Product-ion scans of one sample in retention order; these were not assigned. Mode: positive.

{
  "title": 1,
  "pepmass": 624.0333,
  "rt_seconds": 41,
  "ions": [
  {"mz": 331.9514, "intensity": 0.04},
  {"mz": 393.9703, "intensity": 0.04},
  {"mz": 413.9761, "intensity": 0.03},
  {"mz": 415.9700, "intensity": 0.03},
  {"mz": 455.9864, "intensity": 0.03},
  {"mz": 475.9894, "intensity": 0.03},
  {"mz": 477.9885, "intensity": 0.08},
  {"mz": 540.0052, "intensity": 0.15},
  {"mz": 541.0064, "intensity": 0.02},
  {"mz": 558.0135, "intensity": 0.04},
  {"mz": 622.0288, "intensity": 1.00},
  {"mz": 624.0324, "intensity": 0.03}
]
}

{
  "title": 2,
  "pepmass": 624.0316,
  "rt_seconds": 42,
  "ions": [
  {"mz": 331.9513, "intensity": 0.03},
  {"mz": 373.9609, "intensity": 0.03},
  {"mz": 393.9694, "intensity": 0.06},
  {"mz": 395.9648, "intensity": 0.03},
  {"mz": 413.9756, "intensity": 0.04},
  {"mz": 415.9706, "intensity": 0.03},
  {"mz": 455.9886, "intensity": 0.04},
  {"mz": 475.9942, "intensity": 0.03},
  {"mz": 477.9887, "intensity": 0.07},
  {"mz": 540.0044, "intensity": 0.16},
  {"mz": 541.0064, "intensity": 0.03},
  {"mz": 558.0168, "intensity": 0.07},
  {"mz": 622.0291, "intensity": 1.00},
  {"mz": 624.0344, "intensity": 0.03}
]
}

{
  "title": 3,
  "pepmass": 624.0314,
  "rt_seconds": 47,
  "ions": [
  {"mz": 291.9368, "intensity": 0.02},
  {"mz": 331.9515, "intensity": 0.02},
  {"mz": 393.9712, "intensity": 0.07},
  {"mz": 413.9768, "intensity": 0.03},
  {"mz": 415.9702, "intensity": 0.04},
  {"mz": 455.9839, "intensity": 0.03},
  {"mz": 475.9901, "intensity": 0.03},
  {"mz": 477.9878, "intensity": 0.09},
  {"mz": 540.0057, "intensity": 0.18},
  {"mz": 541.0110, "intensity": 0.02},
  {"mz": 558.0148, "intensity": 0.07},
  {"mz": 622.0290, "intensity": 1.00},
  {"mz": 624.0328, "intensity": 0.04}
]
}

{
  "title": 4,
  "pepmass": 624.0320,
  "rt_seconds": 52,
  "ions": [
  {"mz": 331.9534, "intensity": 0.04},
  {"mz": 393.9691, "intensity": 0.04},
  {"mz": 413.9765, "intensity": 0.03},
  {"mz": 455.9847, "intensity": 0.04},
  {"mz": 457.9813, "intensity": 0.02},
  {"mz": 475.9946, "intensity": 0.03},
  {"mz": 477.9861, "intensity": 0.07},
  {"mz": 540.0060, "intensity": 0.16},
  {"mz": 558.0184, "intensity": 0.05},
  {"mz": 622.0282, "intensity": 1.00},
  {"mz": 624.0323, "intensity": 0.03}
]
}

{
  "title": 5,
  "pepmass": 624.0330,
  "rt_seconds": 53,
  "ions": [
  {"mz": 331.9515, "intensity": 0.03},
  {"mz": 351.9591, "intensity": 0.02},
  {"mz": 393.9711, "intensity": 0.03},
  {"mz": 413.9738, "intensity": 0.03},
  {"mz": 415.9703, "intensity": 0.02},
  {"mz": 455.9864, "intensity": 0.04},
  {"mz": 475.9914, "intensity": 0.05},
  {"mz": 477.9859, "intensity": 0.06},
  {"mz": 540.0045, "intensity": 0.15},
  {"mz": 541.0074, "intensity": 0.02},
  {"mz": 558.0130, "intensity": 0.06},
  {"mz": 622.0291, "intensity": 1.00},
  {"mz": 624.0344, "intensity": 0.03}
]
}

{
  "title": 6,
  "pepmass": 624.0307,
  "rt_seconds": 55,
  "ions": [
  {"mz": 331.9539, "intensity": 0.02},
  {"mz": 393.9688, "intensity": 0.04},
  {"mz": 413.9762, "intensity": 0.04},
  {"mz": 415.9708, "intensity": 0.04},
  {"mz": 455.9850, "intensity": 0.03},
  {"mz": 457.9839, "intensity": 0.04},
  {"mz": 475.9911, "intensity": 0.05},
  {"mz": 477.9870, "intensity": 0.05},
  {"mz": 540.0049, "intensity": 0.20},
  {"mz": 541.0052, "intensity": 0.03},
  {"mz": 558.0154, "intensity": 0.06},
  {"mz": 622.0292, "intensity": 1.00},
  {"mz": 624.0302, "intensity": 0.03}
]
}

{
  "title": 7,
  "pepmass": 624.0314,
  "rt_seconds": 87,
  "ions": [
  {"mz": 289.9416, "intensity": 0.03},
  {"mz": 331.9518, "intensity": 0.03},
  {"mz": 351.9579, "intensity": 0.03},
  {"mz": 393.9680, "intensity": 0.05},
  {"mz": 413.9738, "intensity": 0.04},
  {"mz": 415.9700, "intensity": 0.04},
  {"mz": 455.9855, "intensity": 0.05},
  {"mz": 475.9883, "intensity": 0.04},
  {"mz": 477.9876, "intensity": 0.09},
  {"mz": 540.0063, "intensity": 0.18},
  {"mz": 558.0161, "intensity": 0.07},
  {"mz": 622.0281, "intensity": 1.00},
  {"mz": 624.0392, "intensity": 0.03}
]
}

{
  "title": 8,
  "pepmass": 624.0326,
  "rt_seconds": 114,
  "ions": [
  {"mz": 331.9514, "intensity": 0.03},
  {"mz": 351.9607, "intensity": 0.02},
  {"mz": 393.9705, "intensity": 0.04},
  {"mz": 413.9770, "intensity": 0.03},
  {"mz": 415.9695, "intensity": 0.02},
  {"mz": 455.9854, "intensity": 0.03},
  {"mz": 475.9929, "intensity": 0.04},
  {"mz": 477.9897, "intensity": 0.05},
  {"mz": 540.0052, "intensity": 0.16},
  {"mz": 541.0098, "intensity": 0.02},
  {"mz": 558.0188, "intensity": 0.06},
  {"mz": 622.0286, "intensity": 1.00},
  {"mz": 624.0299, "intensity": 0.05}
]
}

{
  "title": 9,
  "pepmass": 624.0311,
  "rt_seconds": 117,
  "ions": [
  {"mz": 291.9379, "intensity": 0.03},
  {"mz": 331.9514, "intensity": 0.03},
  {"mz": 393.9671, "intensity": 0.04},
  {"mz": 413.9738, "intensity": 0.03},
  {"mz": 415.9708, "intensity": 0.03},
  {"mz": 455.9858, "intensity": 0.04},
  {"mz": 475.9927, "intensity": 0.05},
  {"mz": 477.9888, "intensity": 0.05},
  {"mz": 540.0043, "intensity": 0.15},
  {"mz": 541.0068, "intensity": 0.02},
  {"mz": 558.0157, "intensity": 0.05},
  {"mz": 622.0289, "intensity": 1.00}
]
}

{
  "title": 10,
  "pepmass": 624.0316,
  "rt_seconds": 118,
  "ions": [
  {"mz": 331.9544, "intensity": 0.02},
  {"mz": 393.9700, "intensity": 0.04},
  {"mz": 413.9755, "intensity": 0.03},
  {"mz": 415.9727, "intensity": 0.02},
  {"mz": 455.9841, "intensity": 0.04},
  {"mz": 475.9922, "intensity": 0.04},
  {"mz": 477.9874, "intensity": 0.06},
  {"mz": 540.0032, "intensity": 0.14},
  {"mz": 558.0168, "intensity": 0.05},
  {"mz": 622.0294, "intensity": 1.00},
  {"mz": 624.0364, "intensity": 0.02}
]
}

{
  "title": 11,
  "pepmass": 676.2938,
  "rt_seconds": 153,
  "ions": [
  {"mz": 124.1114, "intensity": 0.43},
  {"mz": 318.1731, "intensity": 0.04},
  {"mz": 676.2949, "intensity": 1.00}
]
}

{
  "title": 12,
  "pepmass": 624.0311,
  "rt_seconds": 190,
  "ions": [
  {"mz": 289.9420, "intensity": 0.02},
  {"mz": 329.9573, "intensity": 0.02},
  {"mz": 331.9512, "intensity": 0.03},
  {"mz": 351.9554, "intensity": 0.02},
  {"mz": 393.9710, "intensity": 0.03},
  {"mz": 415.9702, "intensity": 0.03},
  {"mz": 455.9835, "intensity": 0.04},
  {"mz": 475.9937, "intensity": 0.04},
  {"mz": 477.9883, "intensity": 0.06},
  {"mz": 540.0057, "intensity": 0.21},
  {"mz": 541.0070, "intensity": 0.02},
  {"mz": 558.0165, "intensity": 0.06},
  {"mz": 622.0294, "intensity": 1.00},
  {"mz": 624.0318, "intensity": 0.04}
]
}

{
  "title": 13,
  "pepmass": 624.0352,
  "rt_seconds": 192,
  "ions": [
  {"mz": 331.9541, "intensity": 0.03},
  {"mz": 393.9686, "intensity": 0.03},
  {"mz": 413.9745, "intensity": 0.03},
  {"mz": 415.9714, "intensity": 0.02},
  {"mz": 455.9865, "intensity": 0.03},
  {"mz": 475.9931, "intensity": 0.04},
  {"mz": 477.9912, "intensity": 0.08},
  {"mz": 540.0048, "intensity": 0.20},
  {"mz": 541.0027, "intensity": 0.03},
  {"mz": 558.0144, "intensity": 0.07},
  {"mz": 622.0289, "intensity": 1.00},
  {"mz": 624.0315, "intensity": 0.04}
]
}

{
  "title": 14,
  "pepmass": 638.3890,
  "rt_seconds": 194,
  "ions": [
  {"mz": 96.0799, "intensity": 0.06},
  {"mz": 124.1114, "intensity": 1.00},
  {"mz": 125.1155, "intensity": 0.10},
  {"mz": 142.1211, "intensity": 0.13},
  {"mz": 187.1496, "intensity": 0.03},
  {"mz": 238.1411, "intensity": 0.07},
  {"mz": 239.1489, "intensity": 0.04},
  {"mz": 440.3146, "intensity": 0.03},
  {"mz": 458.3232, "intensity": 0.20},
  {"mz": 459.3269, "intensity": 0.06},
  {"mz": 460.3391, "intensity": 0.12},
  {"mz": 461.3439, "intensity": 0.04},
  {"mz": 476.3349, "intensity": 0.10},
  {"mz": 638.3893, "intensity": 0.29}
]
}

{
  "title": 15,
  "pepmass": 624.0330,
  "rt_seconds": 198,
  "ions": [
  {"mz": 331.9529, "intensity": 0.03},
  {"mz": 351.9576, "intensity": 0.02},
  {"mz": 393.9708, "intensity": 0.05},
  {"mz": 413.9755, "intensity": 0.03},
  {"mz": 415.9724, "intensity": 0.04},
  {"mz": 455.9854, "intensity": 0.03},
  {"mz": 457.9814, "intensity": 0.02},
  {"mz": 475.9933, "intensity": 0.04},
  {"mz": 477.9883, "intensity": 0.08},
  {"mz": 540.0054, "intensity": 0.15},
  {"mz": 541.0065, "intensity": 0.02},
  {"mz": 558.0146, "intensity": 0.05},
  {"mz": 622.0295, "intensity": 1.00},
  {"mz": 624.0343, "intensity": 0.03}
]
}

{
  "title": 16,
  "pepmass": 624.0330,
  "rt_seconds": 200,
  "ions": [
  {"mz": 269.9370, "intensity": 0.02},
  {"mz": 331.9526, "intensity": 0.03},
  {"mz": 351.9568, "intensity": 0.02},
  {"mz": 393.9680, "intensity": 0.05},
  {"mz": 413.9745, "intensity": 0.03},
  {"mz": 415.9704, "intensity": 0.04},
  {"mz": 455.9855, "intensity": 0.06},
  {"mz": 457.9837, "intensity": 0.02},
  {"mz": 475.9919, "intensity": 0.04},
  {"mz": 477.9870, "intensity": 0.06},
  {"mz": 540.0037, "intensity": 0.15},
  {"mz": 558.0137, "intensity": 0.04},
  {"mz": 622.0295, "intensity": 1.00},
  {"mz": 624.0336, "intensity": 0.02}
]
}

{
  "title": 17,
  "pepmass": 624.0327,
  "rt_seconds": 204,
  "ions": [
  {"mz": 289.9412, "intensity": 0.02},
  {"mz": 331.9530, "intensity": 0.04},
  {"mz": 351.9565, "intensity": 0.02},
  {"mz": 393.9697, "intensity": 0.04},
  {"mz": 415.9683, "intensity": 0.03},
  {"mz": 455.9836, "intensity": 0.04},
  {"mz": 475.9932, "intensity": 0.03},
  {"mz": 477.9887, "intensity": 0.05},
  {"mz": 540.0051, "intensity": 0.14},
  {"mz": 541.0018, "intensity": 0.03},
  {"mz": 558.0159, "intensity": 0.05},
  {"mz": 622.0291, "intensity": 1.00},
  {"mz": 624.0288, "intensity": 0.03}
]
}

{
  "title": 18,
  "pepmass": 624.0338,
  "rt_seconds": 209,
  "ions": [
  {"mz": 331.9515, "intensity": 0.03},
  {"mz": 351.9578, "intensity": 0.02},
  {"mz": 393.9710, "intensity": 0.05},
  {"mz": 413.9738, "intensity": 0.04},
  {"mz": 415.9793, "intensity": 0.02},
  {"mz": 455.9850, "intensity": 0.04},
  {"mz": 475.9963, "intensity": 0.06},
  {"mz": 477.9866, "intensity": 0.07},
  {"mz": 540.0043, "intensity": 0.14},
  {"mz": 558.0179, "intensity": 0.05},
  {"mz": 622.0294, "intensity": 1.00},
  {"mz": 624.0345, "intensity": 0.03}
]
}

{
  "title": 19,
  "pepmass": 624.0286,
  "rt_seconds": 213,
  "ions": [
  {"mz": 331.9522, "intensity": 0.03},
  {"mz": 393.9694, "intensity": 0.05},
  {"mz": 415.9715, "intensity": 0.02},
  {"mz": 455.9868, "intensity": 0.04},
  {"mz": 475.9928, "intensity": 0.04},
  {"mz": 477.9886, "intensity": 0.05},
  {"mz": 540.0065, "intensity": 0.12},
  {"mz": 558.0140, "intensity": 0.05},
  {"mz": 622.0291, "intensity": 1.00},
  {"mz": 624.0299, "intensity": 0.03}
]
}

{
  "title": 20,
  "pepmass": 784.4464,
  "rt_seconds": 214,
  "ions": [
  {"mz": 121.1001, "intensity": 0.06},
  {"mz": 124.1115, "intensity": 1.00},
  {"mz": 125.1151, "intensity": 0.08},
  {"mz": 127.0386, "intensity": 0.06},
  {"mz": 142.1219, "intensity": 0.10},
  {"mz": 145.0479, "intensity": 0.08},
  {"mz": 238.1434, "intensity": 0.09},
  {"mz": 442.3290, "intensity": 0.30},
  {"mz": 443.3367, "intensity": 0.10},
  {"mz": 444.3475, "intensity": 0.16},
  {"mz": 445.3480, "intensity": 0.06},
  {"mz": 460.3415, "intensity": 0.23},
  {"mz": 461.3463, "intensity": 0.10},
  {"mz": 784.4444, "intensity": 0.28}
]
}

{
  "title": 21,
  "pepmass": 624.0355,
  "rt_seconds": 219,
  "ions": [
  {"mz": 124.1102, "intensity": 0.05},
  {"mz": 331.9511, "intensity": 0.02},
  {"mz": 351.9595, "intensity": 0.02},
  {"mz": 393.9685, "intensity": 0.03},
  {"mz": 455.9847, "intensity": 0.02},
  {"mz": 475.9940, "intensity": 0.03},
  {"mz": 477.9896, "intensity": 0.05},
  {"mz": 540.0054, "intensity": 0.15},
  {"mz": 558.0172, "intensity": 0.03},
  {"mz": 622.0285, "intensity": 1.00},
  {"mz": 622.3928, "intensity": 0.04},
  {"mz": 624.0341, "intensity": 0.03}
]
}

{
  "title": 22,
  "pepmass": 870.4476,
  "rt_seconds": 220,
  "ions": [
  {"mz": 96.0792, "intensity": 0.08},
  {"mz": 124.1113, "intensity": 1.00},
  {"mz": 125.1152, "intensity": 0.12},
  {"mz": 127.0386, "intensity": 0.08},
  {"mz": 140.1040, "intensity": 0.06},
  {"mz": 142.1215, "intensity": 0.14},
  {"mz": 238.1434, "intensity": 0.17},
  {"mz": 239.1476, "intensity": 0.10},
  {"mz": 442.3296, "intensity": 0.82},
  {"mz": 443.3332, "intensity": 0.26},
  {"mz": 444.3441, "intensity": 0.27},
  {"mz": 460.3391, "intensity": 0.24},
  {"mz": 461.3444, "intensity": 0.09},
  {"mz": 870.4421, "intensity": 0.14}
]
}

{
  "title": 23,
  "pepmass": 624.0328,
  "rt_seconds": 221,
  "ions": [
  {"mz": 289.9392, "intensity": 0.02},
  {"mz": 331.9514, "intensity": 0.03},
  {"mz": 393.9691, "intensity": 0.06},
  {"mz": 413.9744, "intensity": 0.03},
  {"mz": 415.9711, "intensity": 0.05},
  {"mz": 455.9860, "intensity": 0.05},
  {"mz": 457.9847, "intensity": 0.02},
  {"mz": 475.9896, "intensity": 0.04},
  {"mz": 477.9848, "intensity": 0.05},
  {"mz": 540.0048, "intensity": 0.15},
  {"mz": 541.0094, "intensity": 0.03},
  {"mz": 558.0148, "intensity": 0.07},
  {"mz": 622.0287, "intensity": 1.00},
  {"mz": 624.0358, "intensity": 0.03}
]
}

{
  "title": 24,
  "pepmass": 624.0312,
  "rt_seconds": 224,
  "ions": [
  {"mz": 124.1108, "intensity": 0.17},
  {"mz": 142.1212, "intensity": 0.04},
  {"mz": 393.9724, "intensity": 0.04},
  {"mz": 413.9788, "intensity": 0.03},
  {"mz": 442.3336, "intensity": 0.04},
  {"mz": 444.3447, "intensity": 0.05},
  {"mz": 455.9872, "intensity": 0.03},
  {"mz": 475.9944, "intensity": 0.03},
  {"mz": 477.9858, "intensity": 0.05},
  {"mz": 540.0052, "intensity": 0.15},
  {"mz": 558.0173, "intensity": 0.03},
  {"mz": 622.0291, "intensity": 1.00},
  {"mz": 622.3924, "intensity": 0.13},
  {"mz": 624.0331, "intensity": 0.04}
]
}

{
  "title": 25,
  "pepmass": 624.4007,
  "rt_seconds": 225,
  "ions": [
  {"mz": 124.1116, "intensity": 0.87},
  {"mz": 125.1154, "intensity": 0.08},
  {"mz": 142.1219, "intensity": 0.15},
  {"mz": 238.1427, "intensity": 0.10},
  {"mz": 393.9693, "intensity": 0.07},
  {"mz": 442.3294, "intensity": 0.14},
  {"mz": 443.3321, "intensity": 0.06},
  {"mz": 444.3443, "intensity": 0.19},
  {"mz": 460.3407, "intensity": 0.11},
  {"mz": 477.9879, "intensity": 0.07},
  {"mz": 540.0058, "intensity": 0.14},
  {"mz": 558.0159, "intensity": 0.06},
  {"mz": 622.0285, "intensity": 1.00},
  {"mz": 622.3933, "intensity": 0.50}
]
}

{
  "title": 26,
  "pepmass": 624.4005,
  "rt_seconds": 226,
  "ions": [
  {"mz": 124.1111, "intensity": 0.50},
  {"mz": 140.1057, "intensity": 0.05},
  {"mz": 142.1208, "intensity": 0.11},
  {"mz": 238.1427, "intensity": 0.08},
  {"mz": 393.9693, "intensity": 0.08},
  {"mz": 413.9751, "intensity": 0.06},
  {"mz": 442.3304, "intensity": 0.10},
  {"mz": 444.3451, "intensity": 0.10},
  {"mz": 455.9836, "intensity": 0.05},
  {"mz": 477.9879, "intensity": 0.08},
  {"mz": 540.0050, "intensity": 0.16},
  {"mz": 558.0140, "intensity": 0.06},
  {"mz": 622.0297, "intensity": 1.00},
  {"mz": 622.3934, "intensity": 0.25}
]
}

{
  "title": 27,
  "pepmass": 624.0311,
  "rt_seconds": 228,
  "ions": [
  {"mz": 124.1110, "intensity": 0.10},
  {"mz": 289.9427, "intensity": 0.03},
  {"mz": 331.9493, "intensity": 0.03},
  {"mz": 393.9665, "intensity": 0.03},
  {"mz": 415.9691, "intensity": 0.03},
  {"mz": 455.9852, "intensity": 0.04},
  {"mz": 475.9908, "intensity": 0.06},
  {"mz": 477.9892, "intensity": 0.07},
  {"mz": 540.0062, "intensity": 0.18},
  {"mz": 541.0108, "intensity": 0.04},
  {"mz": 558.0175, "intensity": 0.06},
  {"mz": 622.0293, "intensity": 1.00},
  {"mz": 622.3939, "intensity": 0.04},
  {"mz": 624.0356, "intensity": 0.04}
]
}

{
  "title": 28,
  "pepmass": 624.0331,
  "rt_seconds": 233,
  "ions": [
  {"mz": 290.9243, "intensity": 0.02},
  {"mz": 393.9672, "intensity": 0.04},
  {"mz": 413.9765, "intensity": 0.03},
  {"mz": 415.9749, "intensity": 0.03},
  {"mz": 455.9851, "intensity": 0.04},
  {"mz": 475.9932, "intensity": 0.05},
  {"mz": 477.9893, "intensity": 0.07},
  {"mz": 540.0053, "intensity": 0.14},
  {"mz": 558.0148, "intensity": 0.05},
  {"mz": 622.0283, "intensity": 1.00},
  {"mz": 624.0330, "intensity": 0.04}
]
}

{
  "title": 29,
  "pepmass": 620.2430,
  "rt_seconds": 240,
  "ions": [
  {"mz": 274.9348, "intensity": 0.14},
  {"mz": 351.9560, "intensity": 0.19},
  {"mz": 354.9426, "intensity": 0.12},
  {"mz": 374.9562, "intensity": 0.13},
  {"mz": 393.9688, "intensity": 0.20},
  {"mz": 413.9772, "intensity": 0.13},
  {"mz": 414.9716, "intensity": 0.14},
  {"mz": 415.9672, "intensity": 0.16},
  {"mz": 455.9843, "intensity": 0.15},
  {"mz": 475.9941, "intensity": 0.36},
  {"mz": 477.9879, "intensity": 0.30},
  {"mz": 540.0048, "intensity": 1.00},
  {"mz": 541.0053, "intensity": 0.23},
  {"mz": 558.0145, "intensity": 0.39}
]
}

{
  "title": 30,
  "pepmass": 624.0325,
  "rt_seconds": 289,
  "ions": [
  {"mz": 290.9257, "intensity": 0.02},
  {"mz": 331.9548, "intensity": 0.03},
  {"mz": 393.9713, "intensity": 0.04},
  {"mz": 413.9766, "intensity": 0.04},
  {"mz": 415.9721, "intensity": 0.03},
  {"mz": 455.9846, "intensity": 0.05},
  {"mz": 475.9899, "intensity": 0.05},
  {"mz": 477.9857, "intensity": 0.08},
  {"mz": 540.0054, "intensity": 0.19},
  {"mz": 541.0061, "intensity": 0.02},
  {"mz": 558.0164, "intensity": 0.05},
  {"mz": 622.0284, "intensity": 1.00},
  {"mz": 624.0338, "intensity": 0.03}
]
}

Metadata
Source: Capsicum annuum
Mass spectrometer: maXis
Method: maXis QTOF, C18, positive mode
Material: stem
Project: 3D Nightshade MaXis
Accession: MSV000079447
